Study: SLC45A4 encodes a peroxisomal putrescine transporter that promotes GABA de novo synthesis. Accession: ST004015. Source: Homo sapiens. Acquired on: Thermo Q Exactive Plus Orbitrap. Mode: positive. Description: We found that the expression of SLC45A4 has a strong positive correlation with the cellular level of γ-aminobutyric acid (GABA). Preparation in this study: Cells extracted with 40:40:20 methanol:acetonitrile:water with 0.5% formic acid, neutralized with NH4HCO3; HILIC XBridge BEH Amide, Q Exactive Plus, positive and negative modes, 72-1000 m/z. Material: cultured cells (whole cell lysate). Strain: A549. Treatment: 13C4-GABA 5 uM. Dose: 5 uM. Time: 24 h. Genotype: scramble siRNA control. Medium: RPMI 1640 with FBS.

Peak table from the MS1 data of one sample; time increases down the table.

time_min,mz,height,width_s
6.46,296.953,3.7e4,7
6.46,416.372,3.7e4,13
6.46,240.002,3.6e4,6
6.46,296.242,3.1e4,9
6.46,340.996,3.1e4,5
6.46,251.185,2.8e5,14
6.46,360.180,2.5e5,14
6.46,158.025,2.3e5,5
6.46,308.279,9.3e4,15
6.46,146.980,8.7e4,14
6.46,167.055,7.2e4,15
6.46,244.190,5.5e4,13
6.46,264.253,5.4e4,15
6.46,150.112,5.2e4,14
6.46,256.154,4.3e4,15
6.46,159.970,4.2e4,19
6.46,110.060,3.4e4,12
6.46,325.018,3.3e4,6
6.46,237.944,3.2e4,15
6.46,256.964,3.1e4,6
6.47,122.081,2.8e5,15
6.47,210.169,1.2e5,13
6.47,323.039,8.5e4,12
6.47,339.017,8.3e4,11
6.47,281.029,7.3e4,8
6.47,117.066,5.5e4,6
6.47,334.920,5.5e4,16
6.47,240.130,5.2e4,12
6.47,431.383,5.1e4,11
6.47,256.175,5.0e4,12
6.47,239.018,4.8e4,8
6.47,182.117,4.6e4,12
6.47,299.970,4.4e4,7
6.47,232.657,4.2e4,10
6.47,124.076,4.1e4,14
6.47,399.250,3.8e4,15
6.47,200.128,3.7e4,12
6.47,244.066,3.2e4,12
6.47,185.049,3.2e4,11
6.48,406.279,3.0e5,9
6.48,119.066,2.8e5,5
6.48,168.123,2.0e5,12
6.48,332.148,1.4e5,16
6.48,178.122,9.9e4,6
6.48,212.149,9.0e4,13
6.48,103.043,6.5e4,5
6.48,92.071,5.6e4,14
6.48,371.315,5.6e4,19
6.48,119.073,5.3e4,5
6.48,219.017,5.2e4,17
6.48,230.247,4.6e4,16
6.48,113.071,4.3e4,19
6.48,180.995,3.5e4,12
6.48,166.107,3.1e4,14
6.48,292.284,3.1e4,8
6.48,228.195,1.2e5,14
6.48,436.941,8.3e4,12
6.48,121.067,7.8e4,5
6.48,177.007,6.6e4,17
6.48,79.044,6.3e4,5
6.48,239.148,6.2e4,10
6.48,309.226,4.9e4,12
6.48,208.075,4.7e4,16
6.48,247.226,4.4e4,15
6.48,379.991,4.3e4,14
6.48,310.222,4.1e4,14
6.48,245.042,3.8e4,13
6.48,172.097,3.7e4,12
6.48,186.112,3.5e4,11
6.48,178.880,3.5e4,3
6.48,101.060,3.3e4,15
6.48,268.211,3.2e4,8
6.48,191.128,3.2e4,14
6.48,144.032,3.1e4,10
6.48,125.107,3.1e4,7
6.49,115.123,2.6e5,17
6.49,264.975,6.6e4,6
6.49,200.893,6.5e4,2
6.49,458.933,4.4e4,5
6.49,102.059,3.9e4,4
6.49,263.978,3.7e4,2
6.49,374.105,3.2e4,2
6.49,232.169,3.1e4,12
6.49,144.982,2.0e5,14
6.49,338.965,1.2e5,10
6.49,322.989,7.5e4,3
6.49,127.123,3.9e4,15
6.49,302.915,3.7e4,1
6.50,360.957,1.8e5,4
6.50,442.960,1.2e5,3
6.50,318.947,1.0e5,2
6.50,420.969,8.9e4,6
6.50,404.992,6.7e4,3
6.50,364.016,5.1e4,3
6.50,266.865,5.1e4,2
6.50,80.954,3.6e4,2
6.50,333.152,3.3e4,11
6.50,184.920,2.0e5,2
6.51,250.891,1.9e5,2
6.51,198.988,1.8e5,5
6.51,218.943,1.6e5,3
6.51,286.942,8.4e4,2
6.51,240.975,6.8e4,3
6.51,312.891,6.5e4,2
6.51,183.011,5.6e4,3
6.51,241.973,5.3e4,3
6.51,396.873,4.1e4,1
6.51,122.945,3.2e4,3
6.52,266.922,2.0e5,3
6.52,239.977,1.4e5,5
6.52,146.925,1.2e5,3
6.52,208.025,1.2e5,5
6.52,332.894,7.2e4,2
6.52,334.873,7.0e4,2
6.52,516.971,7.0e4,1
6.52,486.995,6.0e4,2
6.52,290.883,5.5e4,2
6.52,286.996,4.4e4,1
6.52,199.169,3.1e4,11
6.52,226.930,1.3e5,3
6.52,122.964,1.2e5,4
6.52,239.088,1.1e5,4
6.52,402.881,1.1e5,2
6.52,212.935,1.1e5,2
6.52,526.882,8.6e4,2
6.52,300.945,7.7e4,2
6.52,434.970,5.9e4,3
6.53,380.899,2.4e5,2
6.53,154.645,1.8e5,1
6.53,524.902,1.5e5,2
6.53,72.081,1.4e5,10
6.53,282.949,1.4e5,4
6.53,107.967,1.4e5,9
6.53,129.052,1.2e5,2
6.53,340.881,1.1e5,2
6.53,274.935,1.1e5,2
6.53,358.917,1.0e5,2
6.53,269.208,9.8e4,2
6.53,266.974,8.9e4,4
6.53,240.999,8.6e4,4
6.53,392.916,6.2e4,2
6.53,486.863,6.1e4,1
6.53,91.441,6.0e4,1
6.53,229.962,6.0e4,3
6.53,264.985,5.0e4,2
6.53,184.971,4.4e4,3
6.53,159.185,2.0e5,3
6.53,157.083,2.0e5,5
6.53,522.923,1.8e5,3
6.53,400.902,1.6e5,3
6.53,165.000,1.6e5,5
6.53,450.948,1.5e5,3
6.53,107.120,1.4e5,3
6.53,462.902,1.4e5,3
6.53,323.002,1.3e5,3
6.53,438.941,1.3e5,3
6.53,252.928,1.1e5,2
6.53,546.884,1.0e5,2
6.53,207.027,9.8e4,5
6.53,484.884,8.2e4,2
6.53,175.180,6.8e4,2
6.53,710.889,6.8e4,1
6.53,225.997,6.4e4,3
6.54,378.920,2.6e5,3
6.54,270.956,2.1e5,4
6.54,466.979,1.7e5,6
6.54,328.039,1.5e5,1
6.54,187.119,1.4e5,3
6.54,422.884,1.2e5,2
6.54,544.905,1.2e5,2
6.54,478.323,1.1e5,2
6.54,708.911,1.1e5,3
6.54,159.659,9.8e4,2
6.54,368.950,9.5e4,2
6.54,313.234,9.0e4,4
6.54,181.981,8.4e4,4
6.54,680.978,8.2e4,1
6.54,490.940,7.9e4,2
6.54,460.923,2.8e5,2
6.54,614.953,2.7e5,4
6.54,105.026,1.9e5,3
6.54,626.908,1.5e5,2
6.54,246.036,1.5e5,2
6.54,424.281,1.3e5,1
6.54,564.909,1.3e5,3
6.54,251.951,1.2e5,3
6.54,668.892,1.1e5,2
6.54,482.905,1.0e5,2
6.54,438.916,1.0e5,2
6.54,472.939,9.2e4,2
6.54,140.068,7.7e4,2
6.55,486.289,2.1e5,2
6.55,646.911,1.9e5,5
6.55,728.914,1.9e5,5
6.55,574.909,1.6e5,3
6.55,413.265,1.4e5,5
6.55,628.884,1.3e5,2
6.55,586.889,1.3e5,3
6.55,778.958,1.3e5,4
6.55,481.915,1.3e5,2
6.55,810.915,1.1e5,3
6.55,494.014,1.1e5,5
6.55,730.892,1.0e5,1
6.55,250.177,1.0e5,2
6.55,356.912,8.8e4,3
6.55,364.952,8.5e4,2
6.55,872.914,8.4e4,1
6.55,465.206,7.3e4,3
6.55,345.987,2.5e5,20
6.55,390.935,2.3e5,3
6.55,427.990,2.2e5,4
6.55,697.912,2.0e5,2
6.55,952.937,1.4e5,2
6.55,617.962,1.3e5,3
6.55,500.305,1.2e5,3
6.55,588.941,1.0e5,3
6.55,366.138,9.5e4,3
6.56,533.907,2.1e5,2
6.56,510.936,2.1e5,2
6.56,943.920,2.0e5,3
6.56,656.912,1.9e5,2
6.56,686.923,1.9e5,2
6.56,592.937,1.7e5,3
6.56,568.973,1.7e5,2
6.56,604.921,1.6e5,2
6.56,304.007,1.4e5,5
6.56,832.897,1.4e5,3
6.56,554.942,1.4e5,2
6.56,435.986,1.2e5,2
6.56,216.116,1.1e5,3
6.56,576.016,1.1e5,2
6.56,352.958,1.0e5,3
6.56,331.208,9.6e4,4
6.56,779.916,2.7e5,2
6.56,902.920,2.6e5,4
6.56,412.011,2.3e5,7
6.56,696.955,2.2e5,4
6.56,788.933,1.9e5,3
6.56,645.432,1.8e5,4
6.56,492.906,1.6e5,2
6.56,870.936,1.3e5,4
6.57,551.936,2.7e5,2
6.57,625.942,2.1e5,4
6.57,615.910,1.8e5,3
6.57,576.959,1.6e5,5
6.57,891.441,1.6e5,4
6.57,584.941,1.3e5,2
6.57,393.297,1.0e5,4
6.57,189.969,9.9e4,4
6.57,602.946,9.8e4,3
6.57,535.958,2.1e5,3
6.57,705.955,1.7e5,4
6.57,984.923,1.7e5,3
6.57,413.006,1.4e5,5
6.57,546.954,1.2e5,2
6.57,162.907,1.1e5,6
6.58,687.983,2.5e5,10
6.58,518.988,2.1e5,8
6.58,797.958,1.7e5,5
6.58,673.996,1.5e5,3
6.58,556.992,1.4e5,3
6.58,710.960,1.2e5,2
6.58,498.954,2.9e5,3
6.58,186.915,2.2e5,4
6.58,657.017,2.2e5,13
6.58,268.859,2.0e5,3
6.58,534.974,1.9e5,2
6.58,684.486,1.8e5,8
6.58,244.954,1.6e5,11
6.58,190.002,1.6e5,10
6.58,330.968,8.2e4,4
6.59,756.957,2.9e5,3
6.59,228.991,2.7e5,18
6.59,528.477,2.0e5,4
6.59,707.945,1.8e5,6
6.59,575.975,1.8e5,7
6.59,789.947,1.5e5,2
6.59,795.508,1.5e5,3
6.59,322.969,1.2e5,11
6.59,308.990,1.2e5,3
6.59,377.945,1.1e5,4
6.59,587.955,1.1e5,3
6.59,879.459,2.9e5,3
6.59,860.960,1.6e5,4
6.59,696.466,1.4e5,5
6.59,435.986,1.3e5,1
6.59,502.939,1.3e5,2
6.59,543.941,1.2e5,3
6.59,338.989,1.2e5,5
6.59,694.985,1.1e5,3
6.60,227.125,2.3e5,12
6.60,993.006,2.3e5,7
6.60,754.508,2.3e5,6
6.60,934.965,2.0e5,5
6.60,742.965,1.8e5,3
6.60,682.019,1.7e5,6
6.60,591.994,1.3e5,15
6.60,959.012,1.3e5,2
6.60,814.998,2.4e5,6
6.60,777.967,2.4e5,8
6.60,704.979,2.3e5,9
6.60,725.487,1.9e5,7
6.60,721.016,1.9e5,6
6.60,612.983,1.9e5,9
6.60,713.507,1.7e5,6
6.60,404.973,1.7e5,7
6.60,830.004,1.6e5,5
6.60,871.949,1.4e5,8
6.60,769.986,1.4e5,3
6.60,669.960,1.3e5,4
6.61,561.482,2.4e5,9
6.61,748.002,2.3e5,8
6.61,123.003,2.1e5,10
6.61,745.610,1.6e5,11
6.61,836.511,1.6e5,5
6.61,75.061,1.3e5,11
6.61,449.981,1.3e5,5
6.61,830.949,1.3e5,4
6.61,645.935,1.1e5,2
6.61,498.970,2.7e5,4
6.61,680.989,2.6e5,7
6.61,643.485,2.3e5,7
6.61,766.488,2.0e5,7
6.61,132.003,1.6e5,11
6.61,79.022,1.4e5,4
6.61,599.992,1.2e5,8
6.62,436.011,2.9e5,5
6.62,859.970,2.6e5,5
6.62,818.969,2.5e5,7
6.62,929.992,2.4e5,5
6.62,990.482,2.4e5,5
6.62,590.002,2.2e5,6
6.62,852.962,3.0e5,9
6.62,490.959,2.9e5,10
6.62,888.989,2.3e5,5
6.62,625.984,1.4e5,4
6.62,699.964,1.3e5,2
6.62,286.216,1.3e5,4
6.63,837.001,2.8e5,5
6.63,920.461,2.4e5,9
6.63,565.482,1.8e5,5
6.63,937.501,3.0e5,5
6.63,978.503,2.9e5,3
6.63,836.009,2.8e5,4
6.63,877.011,2.4e5,3
6.63,925.521,2.3e5,3
6.63,614.464,1.6e5,3
6.63,739.020,1.2e5,10
6.64,635.002,1.9e5,4
6.64,778.958,1.6e5,10
6.64,478.978,1.5e5,3
6.64,135.003,1.5e5,14
6.64,856.000,1.4e5,6
6.64,647.485,1.1e5,2
6.64,737.467,9.4e4,2
6.64,162.907,8.4e4,3
6.64,502.970,2.8e5,12
6.64,256.987,2.7e5,10
6.64,826.978,2.2e5,3
6.64,568.974,2.2e5,8
6.64,900.972,2.1e5,7
6.64,961.963,1.5e5,5
6.64,970.992,1.4e5,2
6.64,919.005,1.1e5,5
6.65,966.521,2.2e5,5
6.65,520.481,2.1e5,9
6.65,600.016,2.0e5,8
6.65,941.972,1.7e5,2
6.65,554.998,1.7e5,3
6.65,633.953,1.4e5,4
6.65,187.076,2.7e5,6
6.65,795.008,2.3e5,7
6.65,908.981,2.0e5,5
6.65,509.993,1.8e5,10
6.65,523.978,1.7e5,9
6.65,745.645,1.2e5,4
6.65,444.961,9.9e4,2
6.66,646.983,2.7e5,11
6.66,602.484,2.4e5,5
6.66,728.985,1.4e5,9
6.66,165.000,1.3e5,2
6.66,204.967,1.2e5,4
6.66,383.143,9.3e4,3
6.66,268.855,2.1e5,4
6.66,809.937,1.9e5,13
6.66,617.961,1.8e5,8
6.66,787.957,1.5e5,7
6.66,505.982,1.0e5,2
6.66,331.208,7.7e4,2
6.67,458.969,2.3e5,12
6.67,715.955,2.0e5,4
6.67,797.958,1.4e5,4
6.67,193.130,1.2e5,6
6.67,666.944,2.1e5,10
6.67,528.478,1.8e5,2
6.67,502.939,1.6e5,6
6.67,984.921,1.5e5,6
6.67,953.952,1.4e5,3
6.67,740.966,1.4e5,5
6.67,198.988,1.3e5,1
